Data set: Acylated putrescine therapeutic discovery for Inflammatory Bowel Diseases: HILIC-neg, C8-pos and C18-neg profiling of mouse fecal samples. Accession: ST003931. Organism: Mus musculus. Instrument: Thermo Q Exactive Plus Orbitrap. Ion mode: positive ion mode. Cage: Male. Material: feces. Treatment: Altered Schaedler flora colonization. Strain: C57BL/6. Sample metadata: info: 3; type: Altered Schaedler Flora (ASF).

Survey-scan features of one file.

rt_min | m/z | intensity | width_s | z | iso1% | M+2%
4.08 | 464.358 | 3.1e5 | 3 | 1 | 27 | -
4.08 | 424.341 | 3.0e5 | 3 | - | - | -
4.08 | 376.305 | 7.8e5 | 6 | 1 | 17 | -
4.09 | 338.266 | 2.7e5 | 6 | 1 | 21 | -
4.09 | 426.305 | 9.1e5 | 4 | 1 | 15 | -
4.09 | 395.779 | 3.2e5 | 4 | - | - | -
4.10 | 321.149 | 4.7e5 | 5 | 1 | 16 | -
4.10 | 536.371 | 3.8e5 | 3 | 2 | 57 | -
4.10 | 369.261 | 3.0e5 | 7 | 1 | 23 | -
4.10 | 404.292 | 7.0e5 | 4 | 2 | 51 | -
4.10 | 514.358 | 6.8e5 | 4 | 2 | 52 | -
4.10 | 353.267 | 4.3e5 | 9 | 1 | 20 | -
4.10 | 790.551 | 3.7e5 | 4 | - | - | -
4.10 | 350.305 | 2.7e5 | 19 | - | - | -
4.11 | 310.201 | 1.3e6 | 5 | 1 | 21 | -
4.11 | 448.318 | 1.1e6 | 3 | 2 | 49 | -
4.11 | 470.332 | 9.8e5 | 4 | 2 | 56 | -
4.11 | 492.344 | 9.1e5 | 4 | 2 | 54 | -
4.11 | 393.260 | 5.9e5 | 9 | - | - | -
4.11 | 298.346 | 5.1e5 | 5 | 1 | 26 | -
4.11 | 426.807 | 4.8e5 | 4 | 2 | 28 | -
4.11 | 343.131 | 3.1e5 | 5 | 1 | 24 | -
4.11 | 352.320 | 6.4e5 | 9 | - | - | -
4.11 | 251.200 | 5.0e5 | 5 | 1 | 18 | -
4.11 | 414.321 | 4.6e5 | 4 | - | - | -
4.11 | 269.247 | 4.3e5 | 6 | 1 | 19 | -
4.11 | 222.182 | 3.3e5 | 4 | - | - | -
4.12 | 256.227 | 8.8e5 | 4 | - | - | -
4.12 | 302.268 | 4.2e5 | 14 | 1 | 27 | -
4.12 | 384.310 | 3.1e5 | 14 | 1 | 27 | -
4.12 | 495.307 | 2.6e5 | 8 | 1 | 42 | -
4.13 | 324.250 | 6.3e5 | 5 | 1 | 21 | -
4.13 | 273.184 | 6.2e5 | 5 | 1 | 21 | -
4.13 | 280.263 | 3.4e5 | 6 | - | - | -
4.13 | 261.221 | 3.2e5 | 4 | 1 | 21 | -
4.13 | 301.214 | 2.9e5 | 4 | 1 | 21 | -
4.14 | 633.356 | 2.6e5 | 4 | 1 | 36 | -
4.14 | 285.242 | 1.0e6 | 6 | 1 | 17 | -
4.14 | 247.226 | 5.5e5 | 10 | - | - | -
4.14 | 271.226 | 3.4e5 | 13 | 1 | 21 | -
4.15 | 440.303 | 3.2e5 | 4 | 2 | 50 | -
4.15 | 272.294 | 1.3e6 | 8 | 1 | 18 | -
4.15 | 368.315 | 8.7e5 | 9 | 1 | 27 | -
4.15 | 390.297 | 7.5e5 | 7 | 1 | 23 | -
4.17 | 284.294 | 7.5e5 | 9 | - | - | -
4.18 | 404.246 | 3.7e5 | 3 | 1 | 21 | -
4.18 | 367.331 | 3.0e5 | 4 | 1 | 26 | -
4.18 | 307.187 | 2.4e5 | 7 | 1 | 20 | -
4.19 | 320.255 | 8.5e5 | 7 | 1 | 19 | -
4.19 | 298.273 | 7.9e5 | 7 | - | - | -
4.19 | 267.195 | 4.0e5 | 8 | - | - | -
4.19 | 467.384 | 2.7e5 | 5 | - | - | -
4.20 | 804.566 | 1.3e6 | 5 | 1 | 43 | -
4.20 | 455.326 | 1.2e6 | 4 | 2 | 54 | -
4.20 | 402.787 | 9.6e5 | 5 | 2 | 43 | -
4.20 | 543.378 | 7.6e5 | 4 | 2 | 60 | -
4.20 | 459.356 | 3.3e5 | 4 | - | - | -
4.20 | 477.339 | 1.3e6 | 4 | 2 | 50 | -
4.20 | 499.353 | 1.3e6 | 4 | 2 | 50 | -
4.20 | 521.366 | 1.1e6 | 4 | 2 | 48 | -
4.20 | 433.313 | 1.0e6 | 4 | 2 | 55 | -
4.20 | 565.392 | 4.9e5 | 4 | 2 | 54 | -
4.21 | 522.369 | 2.8e5 | 3 | 2 | 33 | -
4.21 | 422.326 | 1.3e6 | 4 | 1 | 31 | -
4.21 | 241.216 | 3.4e5 | 9 | 1 | 20 | -
4.21 | 326.268 | 3.0e5 | 5 | 1 | 27 | -
4.22 | 946.527 | 9.2e5 | 4 | 1 | 54 | 19
4.22 | 275.221 | 1.1e6 | 3 | 1 | 17 | -
4.23 | 510.285 | 4.0e5 | 3 | 1 | 25 | -
4.23 | 291.252 | 4.2e5 | 10 | 1 | 17 | -
4.23 | 235.205 | 2.5e5 | 13 | - | - | -
4.24 | 273.205 | 6.1e5 | 7 | 1 | 17 | -
4.24 | 329.210 | 3.7e5 | 5 | - | - | -
4.24 | 308.279 | 3.2e5 | 10 | - | - | -
4.24 | 457.303 | 2.4e5 | 5 | 1 | 39 | -
4.24 | 310.237 | 1.3e6 | 4 | 1 | 21 | -
4.24 | 502.315 | 9.2e5 | 3 | 1 | 32 | -
4.24 | 485.289 | 6.1e5 | 3 | 1 | 32 | -
4.24 | 253.216 | 6.0e5 | 11 | 1 | 15 | -
4.25 | 372.329 | 2.8e5 | 6 | - | - | -
4.26 | 282.278 | 1.4e6 | 3 | 1 | 18 | -
4.26 | 393.307 | 4.3e5 | 6 | - | - | -
4.26 | 367.245 | 4.0e5 | 3 | - | - | -
4.27 | 335.164 | 8.8e5 | 6 | 1 | 18 | -
4.27 | 469.324 | 3.3e5 | 5 | 2 | 50 | -
4.27 | 255.279 | 2.8e5 | 6 | - | - | -
4.27 | 357.146 | 6.0e5 | 6 | - | - | -
4.27 | 335.218 | 3.3e5 | 4 | 1 | 23 | -
4.27 | 388.281 | 2.5e5 | 8 | 1 | 38 | -
4.27 | 504.319 | 2.5e5 | 4 | - | - | -
4.28 | 366.299 | 5.4e5 | 10 | - | - | -
4.28 | 342.336 | 8.7e5 | 7 | 1 | 20 | -
4.29 | 437.373 | 1.2e6 | 3 | 1 | 29 | -
4.29 | 459.355 | 4.9e5 | 3 | 1 | 31 | -
4.29 | 258.242 | 2.9e5 | 4 | 1 | 16 | -
4.30 | 373.294 | 7.4e5 | 6 | 1 | 25 | -
4.30 | 346.270 | 7.0e5 | 3 | 1 | 25 | -
4.30 | 468.388 | 2.5e5 | 7 | 1 | 26 | -
4.31 | 371.326 | 1.2e6 | 6 | - | - | -
4.31 | 467.383 | 3.8e5 | 4 | - | - | -
